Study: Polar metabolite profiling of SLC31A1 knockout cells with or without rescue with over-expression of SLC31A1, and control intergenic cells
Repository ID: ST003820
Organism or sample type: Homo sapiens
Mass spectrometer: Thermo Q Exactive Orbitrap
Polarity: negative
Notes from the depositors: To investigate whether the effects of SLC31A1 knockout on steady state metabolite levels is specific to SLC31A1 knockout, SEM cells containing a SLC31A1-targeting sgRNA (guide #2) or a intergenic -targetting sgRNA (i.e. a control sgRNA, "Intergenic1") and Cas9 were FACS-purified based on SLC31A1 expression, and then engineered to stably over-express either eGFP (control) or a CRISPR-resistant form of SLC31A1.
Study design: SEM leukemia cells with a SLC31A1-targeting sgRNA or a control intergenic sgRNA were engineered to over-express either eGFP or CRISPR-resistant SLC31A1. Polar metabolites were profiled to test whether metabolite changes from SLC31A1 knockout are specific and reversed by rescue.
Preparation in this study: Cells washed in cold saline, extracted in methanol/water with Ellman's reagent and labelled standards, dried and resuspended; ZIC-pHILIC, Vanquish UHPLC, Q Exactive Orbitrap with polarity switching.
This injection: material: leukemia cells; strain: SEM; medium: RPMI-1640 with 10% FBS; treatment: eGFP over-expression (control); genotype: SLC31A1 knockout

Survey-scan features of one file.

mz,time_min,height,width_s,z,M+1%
179.000,2.40,6.8e5,19,-,-
112.999,2.40,4.4e5,46,-,-
200.998,2.43,1.1e6,110,-,-
127.985,2.43,1.0e6,18,-,-
181.062,2.43,7.0e5,14,-,-
141.983,2.43,6.0e5,16,-,-
83.025,2.43,4.6e5,74,-,-
148.987,2.43,4.5e5,21,-,-
168.012,2.43,4.1e5,27,-,-
320.035,2.43,2.9e5,30,-,-
258.921,2.43,2.6e5,5,-,-
116.907,2.45,2.0e6,6,-,-
209.990,2.45,1.4e6,16,-,-
115.051,2.45,1.2e6,16,-,-
312.996,2.45,7.8e5,18,1,16
133.994,2.45,5.3e5,18,-,-
163.051,2.45,4.7e5,14,-,-
192.998,2.45,3.4e5,6,-,-
120.057,2.45,2.8e5,18,-,-
149.000,2.48,9.9e5,11,-,-
137.036,2.48,9.8e5,67,-,-
149.036,2.48,4.3e5,13,-,-
515.132,2.48,3.9e5,33,1,27
198.954,2.48,2.8e5,22,-,-
118.904,2.51,3.7e6,14,-,-
209.057,2.51,9.2e5,16,-,-
96.977,2.51,7.9e5,48,-,-
178.981,2.51,4.8e5,19,-,-
150.043,2.51,3.6e5,13,-,-
222.991,2.51,3.4e5,8,-,-
161.001,2.51,3.0e5,11,-,-
219.023,2.51,3.0e5,24,-,-
116.907,2.53,3.6e6,10,-,-
172.991,2.53,2.4e6,11,-,-
160.897,2.53,1.5e6,11,-,-
162.894,2.53,1.4e6,14,-,-
199.007,2.53,8.5e5,22,-,-
151.040,2.53,7.6e5,11,-,-
137.024,2.53,4.0e5,19,-,-
384.886,2.53,3.1e5,10,-,-
